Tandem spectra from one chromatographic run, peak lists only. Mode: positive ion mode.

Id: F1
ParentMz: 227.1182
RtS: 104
mass_to_charge: [68.005, 72.001, 84.003, 86.019, 86.057, 114.019, 114.056, 125.038, 136.080, 143.051, 153.109, 154.093, 170.041, 171.049, 182.092, 199.120, 210.091, 227.118]
rel_int: [20, 8, 6, 98, 26, 44, 34, 14, 44, 16, 20, 11, 63, 7, 10, 27, 7, 100]

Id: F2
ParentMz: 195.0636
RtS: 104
mass_to_charge: [70.022, 70.914, 72.894, 83.020, 98.022, 109.004, 110.035, 123.009, 124.078, 132.926, 138.035, 139.038, 142.923, 150.939, 153.038, 154.044, 169.104, 195.063]
rel_int: [5, 3, 5, 8, 3, 4, 32, 15, 5, 18, 100, 3, 5, 14, 3, 8, 4, 27]

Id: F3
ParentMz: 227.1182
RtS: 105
mass_to_charge: [68.005, 72.000, 80.008, 86.020, 86.056, 114.020, 114.056, 125.037, 126.019, 136.080, 143.052, 153.109, 154.093, 170.041, 182.091, 199.120, 210.090, 227.118]
rel_int: [23, 15, 6, 100, 21, 60, 46, 10, 6, 57, 10, 20, 12, 57, 7, 41, 8, 94]

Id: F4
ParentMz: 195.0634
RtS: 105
mass_to_charge: [70.021, 83.019, 98.021, 109.002, 110.035, 111.020, 123.009, 124.079, 132.926, 138.034, 139.038, 142.923, 150.939, 154.045, 155.945, 169.108, 181.107, 195.064]
rel_int: [3, 7, 4, 4, 26, 2, 15, 3, 8, 100, 7, 2, 8, 6, 2, 2, 4, 28]

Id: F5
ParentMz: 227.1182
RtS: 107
mass_to_charge: [68.005, 72.001, 80.007, 86.019, 86.056, 114.019, 114.056, 125.037, 126.018, 136.080, 143.051, 153.109, 154.093, 169.033, 170.041, 199.120, 225.102, 227.118]
rel_int: [25, 17, 5, 100, 17, 48, 46, 7, 6, 48, 11, 17, 10, 5, 50, 31, 5, 90]

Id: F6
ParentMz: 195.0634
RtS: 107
mass_to_charge: [69.001, 83.019, 109.003, 110.035, 111.019, 111.039, 123.009, 132.926, 138.035, 139.037, 150.939, 154.042, 181.108, 195.063]
rel_int: [2, 6, 4, 27, 2, 1, 15, 2, 100, 6, 2, 1, 1, 26]

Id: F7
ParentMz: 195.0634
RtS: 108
mass_to_charge: [69.001, 83.019, 109.004, 110.035, 111.019, 111.038, 123.009, 138.035, 139.038, 195.063]
rel_int: [2, 8, 5, 26, 2, 1, 17, 100, 6, 23]

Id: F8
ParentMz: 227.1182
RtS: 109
mass_to_charge: [68.005, 72.001, 80.008, 86.019, 86.056, 94.026, 114.020, 114.056, 126.020, 136.080, 143.051, 153.109, 154.093, 170.041, 182.092, 183.124, 199.120, 227.118]
rel_int: [19, 16, 6, 92, 17, 5, 42, 51, 7, 47, 16, 18, 11, 45, 7, 6, 36, 100]

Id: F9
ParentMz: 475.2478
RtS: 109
mass_to_charge: [86.018, 98.937, 116.951, 130.970, 190.997, 195.064, 227.118, 229.133, 249.102, 250.104, 251.066, 267.115, 268.117, 273.110, 283.078, 301.091, 319.106, 368.175]
rel_int: [4, 8, 4, 5, 6, 13, 18, 7, 100, 19, 5, 30, 4, 7, 5, 4, 12, 8]

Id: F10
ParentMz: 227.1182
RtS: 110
mass_to_charge: [68.005, 72.000, 80.007, 86.020, 86.056, 114.020, 114.056, 125.037, 126.021, 136.080, 143.051, 153.109, 154.094, 170.041, 182.091, 199.119, 210.090, 227.118]
rel_int: [17, 12, 7, 78, 10, 44, 46, 6, 8, 44, 15, 14, 10, 41, 7, 30, 7, 100]

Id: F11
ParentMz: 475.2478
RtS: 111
mass_to_charge: [98.939, 116.950, 134.965, 140.054, 150.023, 195.063, 227.118, 229.135, 241.059, 249.102, 250.106, 267.116, 296.076, 297.074, 301.092, 311.052, 319.106, 329.062]
rel_int: [22, 11, 7, 7, 6, 53, 13, 8, 6, 100, 14, 28, 9, 6, 10, 19, 15, 20]

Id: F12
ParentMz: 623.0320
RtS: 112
mass_to_charge: [269.920, 287.931, 289.928, 290.912, 329.946, 331.942, 351.948, 393.962, 413.969, 415.965, 455.981, 457.977, 475.988, 477.984, 540.004, 541.006, 558.016, 623.032]
rel_int: [5, 7, 8, 5, 5, 12, 10, 26, 17, 15, 20, 7, 22, 37, 100, 10, 35, 95]

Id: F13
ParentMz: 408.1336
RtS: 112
mass_to_charge: [138.036, 144.006, 153.012, 166.017, 194.056, 195.063, 204.039, 210.053, 214.038, 217.048, 223.045, 232.051, 235.059, 241.057, 242.059, 269.037, 287.051, 320.094]
rel_int: [3, 3, 4, 7, 5, 16, 11, 6, 6, 13, 9, 58, 4, 100, 4, 3, 7, 28]

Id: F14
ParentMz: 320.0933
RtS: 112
mass_to_charge: [98.937, 122.008, 138.034, 149.052, 166.017, 175.022, 194.054, 195.064, 196.022, 204.041, 220.024, 232.050, 241.058, 251.025, 255.020, 258.045, 287.051, 317.082]
rel_int: [16, 15, 25, 26, 31, 46, 21, 50, 21, 32, 16, 57, 100, 18, 14, 14, 34, 14]

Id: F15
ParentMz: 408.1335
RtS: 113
mass_to_charge: [153.012, 166.018, 175.024, 194.056, 195.063, 204.039, 210.053, 214.038, 217.048, 223.047, 227.118, 232.051, 235.059, 241.057, 242.059, 269.038, 287.050, 320.093]
rel_int: [6, 4, 5, 5, 16, 11, 6, 5, 15, 10, 4, 54, 4, 100, 4, 5, 8, 32]

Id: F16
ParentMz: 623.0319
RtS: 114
mass_to_charge: [269.920, 289.927, 290.912, 331.941, 351.950, 353.943, 393.962, 395.959, 413.969, 415.965, 455.981, 457.976, 475.989, 477.984, 540.004, 541.006, 558.015, 623.032]
rel_int: [5, 7, 5, 13, 9, 5, 21, 5, 16, 14, 22, 6, 23, 39, 100, 9, 34, 87]

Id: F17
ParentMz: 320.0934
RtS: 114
mass_to_charge: [84.042, 98.939, 144.005, 149.053, 153.013, 166.019, 175.024, 194.057, 195.063, 204.040, 210.055, 227.097, 232.050, 241.057, 269.036, 277.052, 287.051, 292.973]
rel_int: [15, 23, 14, 13, 33, 34, 39, 18, 52, 21, 19, 14, 65, 100, 15, 22, 32, 13]

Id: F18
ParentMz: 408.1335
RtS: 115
mass_to_charge: [138.033, 166.018, 175.024, 194.057, 195.034, 195.064, 204.039, 210.055, 214.039, 217.048, 223.045, 227.118, 232.052, 241.057, 269.039, 273.035, 287.052, 320.093]
rel_int: [5, 6, 6, 5, 4, 17, 11, 9, 5, 14, 11, 8, 51, 100, 5, 3, 8, 30]

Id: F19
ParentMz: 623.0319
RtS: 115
mass_to_charge: [269.919, 287.931, 289.929, 331.941, 351.949, 353.944, 373.953, 393.962, 413.969, 415.964, 455.981, 457.977, 475.989, 477.984, 540.003, 541.004, 558.015, 623.031]
rel_int: [5, 6, 8, 13, 10, 5, 5, 26, 15, 14, 20, 8, 22, 38, 100, 9, 34, 92]

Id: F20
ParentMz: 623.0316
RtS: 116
mass_to_charge: [269.920, 289.928, 290.912, 331.941, 333.937, 351.949, 353.945, 393.962, 413.969, 415.965, 455.982, 457.977, 475.987, 477.985, 540.003, 541.005, 558.014, 623.031]
rel_int: [6, 8, 6, 14, 5, 10, 6, 23, 17, 14, 21, 7, 25, 41, 100, 10, 35, 83]

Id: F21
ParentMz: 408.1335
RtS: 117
mass_to_charge: [138.036, 166.016, 175.026, 194.056, 195.063, 204.039, 210.057, 214.038, 217.048, 223.046, 227.117, 232.051, 241.057, 287.051, 311.086, 320.093, 329.065, 345.120]
rel_int: [5, 4, 4, 6, 24, 8, 5, 7, 10, 9, 16, 50, 100, 7, 4, 27, 5, 4]

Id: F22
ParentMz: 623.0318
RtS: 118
mass_to_charge: [269.920, 289.928, 331.941, 333.938, 351.949, 373.954, 393.962, 395.960, 413.969, 415.964, 455.981, 457.979, 475.989, 477.985, 540.003, 541.005, 558.014, 623.032]
rel_int: [5, 8, 14, 5, 11, 5, 26, 5, 16, 14, 21, 7, 24, 41, 100, 9, 35, 88]

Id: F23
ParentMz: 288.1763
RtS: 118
mass_to_charge: [69.026, 72.037, 86.020, 86.056, 87.059, 118.051, 129.069, 143.087, 157.063, 171.088, 175.082, 181.107, 183.123, 195.063, 199.121, 227.116, 228.121, 283.076]
rel_int: [8, 11, 5, 100, 2, 25, 27, 7, 2, 4, 14, 2, 2, 9, 4, 23, 5, 2]

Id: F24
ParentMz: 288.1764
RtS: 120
mass_to_charge: [69.026, 72.037, 84.040, 86.056, 87.059, 110.035, 114.019, 118.051, 129.069, 130.032, 143.086, 157.068, 171.085, 175.081, 181.106, 195.064, 227.119, 228.120]
rel_int: [8, 11, 2, 100, 4, 2, 2, 21, 29, 3, 6, 4, 2, 10, 3, 5, 11, 2]

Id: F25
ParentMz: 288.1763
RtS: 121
mass_to_charge: [69.026, 70.021, 72.037, 86.018, 86.056, 87.060, 118.051, 129.069, 130.033, 130.071, 130.969, 143.086, 157.069, 171.086, 175.082, 181.112, 195.064, 227.117]
rel_int: [4, 5, 13, 3, 100, 5, 28, 29, 5, 2, 2, 5, 2, 2, 9, 2, 2, 4]

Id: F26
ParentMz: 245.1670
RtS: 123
mass_to_charge: [69.026, 70.021, 84.038, 86.056, 87.059, 98.935, 100.970, 110.033, 118.987, 120.046, 134.963, 144.007, 151.068, 153.011, 153.035, 154.045, 181.069, 195.062]
rel_int: [7, 4, 3, 100, 3, 4, 3, 3, 3, 13, 3, 5, 3, 3, 4, 16, 5, 2]

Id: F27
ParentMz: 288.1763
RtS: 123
mass_to_charge: [69.027, 72.038, 86.056, 98.936, 112.053, 118.051, 129.069, 130.032, 130.967, 131.028, 138.041, 148.982, 167.090, 168.053, 171.086, 175.082, 181.111, 195.062]
rel_int: [5, 4, 100, 3, 2, 15, 30, 24, 3, 3, 4, 4, 3, 2, 3, 9, 3, 12]

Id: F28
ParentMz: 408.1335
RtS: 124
mass_to_charge: [138.034, 153.013, 166.018, 175.024, 194.056, 195.064, 196.067, 204.039, 210.052, 214.039, 217.046, 223.045, 232.051, 235.058, 241.057, 242.060, 287.052, 320.093]
rel_int: [5, 5, 5, 6, 6, 23, 5, 10, 6, 7, 15, 8, 49, 4, 100, 4, 7, 31]

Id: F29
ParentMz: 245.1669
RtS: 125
mass_to_charge: [69.025, 70.021, 84.041, 86.056, 87.060, 98.937, 110.036, 111.018, 120.046, 125.039, 129.068, 144.004, 149.053, 153.013, 154.044, 172.084, 181.072, 195.065]
rel_int: [9, 2, 3, 100, 3, 6, 4, 4, 6, 3, 3, 3, 3, 4, 11, 4, 3, 3]

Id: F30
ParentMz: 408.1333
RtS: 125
mass_to_charge: [138.035, 153.012, 175.023, 194.054, 195.064, 204.039, 210.054, 214.039, 217.048, 223.044, 232.052, 235.058, 241.057, 242.060, 269.037, 273.034, 287.050, 320.093]
rel_int: [4, 4, 6, 5, 26, 11, 5, 5, 11, 11, 70, 5, 100, 5, 4, 4, 9, 35]

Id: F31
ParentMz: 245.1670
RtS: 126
mass_to_charge: [69.026, 70.021, 86.056, 87.057, 98.021, 98.937, 116.951, 120.046, 125.037, 136.008, 138.036, 144.008, 153.011, 153.036, 154.044, 158.029, 186.066, 195.062]
rel_int: [10, 6, 100, 4, 5, 8, 5, 19, 4, 4, 4, 8, 6, 6, 25, 4, 4, 6]

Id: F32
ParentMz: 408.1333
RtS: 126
mass_to_charge: [98.936, 138.033, 144.007, 166.017, 194.054, 195.063, 196.065, 204.039, 210.053, 213.102, 217.047, 223.045, 232.052, 235.061, 241.057, 287.052, 320.092, 327.111]
rel_int: [6, 5, 5, 6, 8, 37, 6, 15, 7, 6, 10, 11, 56, 6, 100, 8, 33, 6]

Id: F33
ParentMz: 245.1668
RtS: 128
mass_to_charge: [69.026, 70.020, 86.056, 98.022, 98.938, 102.931, 110.035, 116.950, 120.047, 138.037, 144.009, 153.038, 154.045, 155.053, 181.072, 185.103, 186.066, 195.059]
rel_int: [5, 11, 100, 10, 10, 8, 9, 5, 28, 5, 6, 6, 33, 5, 8, 8, 5, 6]

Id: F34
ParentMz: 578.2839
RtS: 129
mass_to_charge: [120.012, 141.036, 175.084, 181.071, 185.066, 203.079, 217.113, 229.133, 230.136, 259.055, 267.117, 268.112, 312.179, 332.117, 350.126, 376.181, 428.206, 514.284]
rel_int: [14, 9, 11, 10, 32, 12, 10, 100, 11, 15, 16, 22, 24, 27, 15, 37, 20, 21]

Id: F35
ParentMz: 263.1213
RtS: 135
mass_to_charge: [70.021, 84.041, 93.031, 98.937, 102.931, 103.016, 110.035, 116.035, 116.952, 120.047, 121.049, 129.068, 130.033, 134.965, 135.968, 156.047, 170.039, 195.061]
rel_int: [12, 3, 3, 22, 3, 16, 4, 14, 12, 100, 7, 3, 3, 4, 2, 2, 3, 3]

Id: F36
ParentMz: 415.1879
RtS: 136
mass_to_charge: [91.015, 115.053, 119.015, 129.069, 136.044, 137.047, 157.069, 185.067, 209.081, 227.092, 239.084, 244.121, 245.124, 314.067, 332.079, 379.199, 407.194, 408.196]
rel_int: [5, 5, 7, 5, 100, 9, 7, 5, 5, 42, 4, 22, 5, 6, 8, 9, 19, 4]

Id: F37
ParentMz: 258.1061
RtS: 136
mass_to_charge: [70.022, 98.937, 116.951, 120.047, 129.068, 130.032, 131.035, 132.927, 134.964, 142.925, 150.940, 152.977, 155.943, 158.966, 173.957, 176.983, 194.995, 197.105]
rel_int: [2, 100, 41, 2, 3, 98, 5, 8, 17, 5, 8, 10, 3, 2, 3, 2, 2, 2]

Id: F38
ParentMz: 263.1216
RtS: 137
mass_to_charge: [70.021, 84.039, 86.020, 91.016, 93.031, 98.937, 99.940, 103.017, 116.035, 116.950, 120.047, 120.944, 121.051, 136.043, 160.084, 170.043, 170.070, 187.099]
rel_int: [6, 2, 3, 6, 2, 15, 3, 14, 15, 6, 100, 3, 9, 5, 2, 10, 5, 3]

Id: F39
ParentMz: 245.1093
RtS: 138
mass_to_charge: [130.032, 131.040, 132.048, 144.050, 146.030, 156.052, 157.060, 158.067, 167.045, 168.053, 169.058, 170.069, 171.077, 172.085, 173.089, 182.071, 183.074, 228.080]
rel_int: [32, 12, 10, 15, 12, 17, 54, 15, 67, 55, 7, 40, 58, 100, 8, 100, 10, 11]

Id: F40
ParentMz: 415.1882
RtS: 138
mass_to_charge: [70.020, 112.052, 119.014, 129.068, 136.043, 137.047, 157.069, 188.045, 227.094, 228.090, 239.080, 244.122, 245.114, 252.953, 261.103, 332.080, 379.200, 407.195]
rel_int: [8, 8, 9, 7, 100, 11, 10, 8, 44, 7, 7, 39, 7, 8, 11, 10, 9, 18]

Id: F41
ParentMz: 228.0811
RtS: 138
mass_to_charge: [84.041, 91.014, 95.022, 110.035, 120.047, 125.036, 129.071, 136.042, 141.037, 143.041, 154.038, 167.045, 168.053, 169.058, 181.067, 182.070, 183.071, 228.079]
rel_int: [8, 15, 3, 4, 3, 3, 5, 9, 3, 4, 4, 100, 68, 9, 12, 68, 11, 6]

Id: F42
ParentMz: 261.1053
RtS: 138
mass_to_charge: [68.004, 86.019, 91.015, 98.937, 103.017, 116.035, 116.951, 120.046, 121.050, 130.031, 131.036, 134.964, 152.978, 160.084, 170.041, 170.068, 187.097, 215.095]
rel_int: [5, 6, 5, 57, 10, 6, 21, 100, 7, 4, 4, 11, 3, 11, 17, 10, 11, 5]

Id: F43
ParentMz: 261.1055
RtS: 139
mass_to_charge: [68.005, 86.019, 91.015, 98.937, 103.017, 110.036, 114.020, 116.036, 116.951, 120.046, 121.049, 134.965, 158.067, 160.084, 170.041, 170.069, 187.098, 215.095]
rel_int: [6, 14, 4, 34, 12, 3, 4, 4, 13, 100, 6, 7, 3, 11, 25, 13, 11, 6]

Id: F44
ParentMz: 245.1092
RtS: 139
mass_to_charge: [86.056, 120.046, 130.032, 131.040, 132.048, 144.050, 154.044, 156.052, 157.059, 158.067, 167.045, 168.053, 170.069, 171.077, 172.085, 182.071, 183.074, 228.081]
rel_int: [18, 11, 27, 11, 10, 13, 11, 15, 51, 16, 62, 52, 31, 48, 88, 100, 11, 10]

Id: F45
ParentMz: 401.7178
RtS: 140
mass_to_charge: [70.021, 84.040, 129.069, 130.017, 136.044, 147.046, 155.089, 181.107, 183.124, 200.115, 227.083, 233.108, 244.110, 245.113, 261.105, 281.181, 299.193, 396.252]
rel_int: [28, 28, 24, 25, 43, 63, 11, 26, 13, 11, 25, 30, 100, 13, 17, 26, 40, 15]

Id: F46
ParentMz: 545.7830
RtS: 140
mass_to_charge: [70.021, 127.053, 129.066, 136.043, 155.052, 203.079, 242.095, 244.109, 260.105, 261.106, 268.110, 283.089, 284.092, 311.169, 320.114, 366.679, 412.178, 420.693]
rel_int: [12, 25, 7, 13, 36, 61, 17, 10, 33, 18, 6, 100, 19, 7, 10, 11, 13, 8]

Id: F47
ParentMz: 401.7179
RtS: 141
mass_to_charge: [70.021, 84.040, 129.069, 130.017, 136.044, 147.046, 181.108, 182.105, 183.124, 200.116, 227.082, 233.108, 244.110, 245.113, 261.105, 281.181, 299.193, 396.251]
rel_int: [32, 30, 33, 30, 53, 67, 27, 11, 16, 11, 24, 30, 100, 11, 17, 24, 42, 14]

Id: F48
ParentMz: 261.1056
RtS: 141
mass_to_charge: [68.005, 86.019, 91.014, 98.937, 103.016, 114.019, 116.951, 120.046, 121.049, 130.032, 134.964, 152.028, 160.083, 170.041, 170.069, 187.098, 215.097, 261.105]
rel_int: [4, 11, 4, 29, 10, 3, 11, 100, 5, 3, 7, 4, 15, 25, 11, 11, 6, 4]

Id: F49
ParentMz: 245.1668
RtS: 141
mass_to_charge: [86.056, 120.047, 130.032, 131.039, 144.050, 146.029, 154.042, 156.051, 157.059, 158.066, 167.045, 168.053, 170.070, 171.077, 172.085, 182.071, 183.075, 228.081]
rel_int: [87, 12, 26, 13, 17, 15, 15, 11, 52, 17, 50, 43, 33, 44, 99, 100, 11, 14]

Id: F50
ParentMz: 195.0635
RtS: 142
mass_to_charge: [70.022, 72.893, 83.019, 98.021, 109.002, 110.035, 123.009, 124.078, 132.925, 135.059, 136.068, 138.034, 139.038, 142.923, 147.061, 150.939, 154.043, 195.063]
rel_int: [3, 3, 9, 3, 4, 31, 17, 2, 9, 4, 2, 100, 4, 2, 7, 8, 5, 27]

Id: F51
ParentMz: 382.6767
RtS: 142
mass_to_charge: [70.021, 84.039, 102.017, 129.069, 130.053, 147.083, 167.054, 178.023, 185.067, 195.052, 196.036, 213.065, 217.111, 226.135, 244.146, 245.110, 259.057, 264.118]
rel_int: [16, 12, 13, 26, 21, 30, 51, 19, 14, 45, 32, 12, 37, 16, 100, 11, 14, 13]

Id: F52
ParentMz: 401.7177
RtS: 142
mass_to_charge: [70.021, 84.040, 129.069, 130.017, 136.044, 147.046, 181.108, 182.104, 183.123, 200.116, 227.081, 233.107, 244.110, 245.113, 261.106, 281.181, 299.192, 396.252]
rel_int: [39, 36, 32, 30, 79, 72, 26, 12, 20, 14, 27, 35, 100, 14, 18, 29, 43, 15]

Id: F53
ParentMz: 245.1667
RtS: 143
mass_to_charge: [86.056, 120.046, 130.032, 131.039, 132.049, 144.049, 146.029, 156.051, 157.059, 158.066, 167.045, 168.052, 170.069, 171.077, 172.085, 182.071, 183.075, 228.081]
rel_int: [33, 8, 24, 9, 9, 14, 11, 13, 45, 12, 53, 44, 34, 47, 100, 99, 12, 12]

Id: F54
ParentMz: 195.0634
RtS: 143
mass_to_charge: [69.000, 70.020, 83.019, 98.021, 109.003, 110.035, 114.914, 121.044, 123.008, 124.078, 132.926, 135.059, 138.035, 139.038, 147.062, 150.939, 154.042, 195.064]
rel_int: [3, 2, 8, 2, 5, 28, 2, 2, 19, 4, 7, 4, 100, 4, 6, 9, 4, 25]

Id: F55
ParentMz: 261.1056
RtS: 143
mass_to_charge: [68.004, 86.020, 91.014, 98.937, 103.017, 116.951, 120.046, 121.049, 134.964, 152.029, 158.067, 160.083, 168.054, 170.041, 170.069, 187.097, 215.094, 261.106]
rel_int: [4, 10, 6, 34, 11, 16, 100, 8, 10, 4, 3, 15, 4, 27, 16, 16, 5, 5]

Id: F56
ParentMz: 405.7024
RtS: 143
mass_to_charge: [84.040, 91.015, 119.015, 120.047, 129.070, 130.017, 136.044, 137.047, 147.014, 147.047, 181.070, 187.085, 227.083, 239.130, 240.115, 244.110, 245.112, 391.186]
rel_int: [4, 6, 7, 7, 17, 6, 100, 11, 12, 18, 10, 4, 6, 8, 7, 50, 7, 6]

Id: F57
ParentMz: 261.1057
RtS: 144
mass_to_charge: [68.005, 86.020, 91.014, 98.937, 103.017, 114.020, 116.951, 120.046, 121.050, 134.964, 158.067, 160.084, 170.041, 170.069, 171.045, 187.097, 215.095, 261.105]
rel_int: [5, 13, 4, 29, 10, 5, 12, 100, 5, 7, 5, 10, 35, 12, 3, 12, 4, 4]

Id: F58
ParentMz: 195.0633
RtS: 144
mass_to_charge: [72.893, 83.019, 91.014, 98.021, 109.004, 110.035, 121.042, 123.009, 124.079, 132.926, 135.059, 138.035, 139.037, 142.923, 147.062, 150.938, 154.044, 195.063]
rel_int: [2, 7, 2, 2, 5, 26, 3, 20, 4, 7, 3, 100, 5, 2, 5, 4, 4, 26]

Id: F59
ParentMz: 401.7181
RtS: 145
mass_to_charge: [70.021, 84.040, 86.056, 129.069, 130.018, 136.044, 147.046, 181.108, 183.124, 200.116, 227.081, 233.108, 244.110, 245.112, 261.107, 281.181, 288.188, 299.192]
rel_int: [34, 32, 13, 49, 29, 72, 56, 20, 13, 12, 24, 26, 100, 14, 19, 22, 37, 30]

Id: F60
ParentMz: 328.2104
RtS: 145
mass_to_charge: [70.021, 72.037, 84.039, 86.055, 91.014, 98.022, 98.937, 110.035, 120.047, 129.068, 130.031, 132.070, 136.044, 169.106, 183.124, 197.105, 229.134, 230.137]
rel_int: [40, 10, 4, 7, 3, 4, 3, 7, 5, 4, 3, 2, 9, 9, 10, 4, 100, 9]

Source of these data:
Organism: Paenibacillus
Acquired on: impact HD
Preparation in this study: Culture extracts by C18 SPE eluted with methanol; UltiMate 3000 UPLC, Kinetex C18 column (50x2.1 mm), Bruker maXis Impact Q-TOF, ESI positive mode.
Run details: time: 96 h; material: bacterial culture extract; medium: BHI; treatment: coffee extract
Study: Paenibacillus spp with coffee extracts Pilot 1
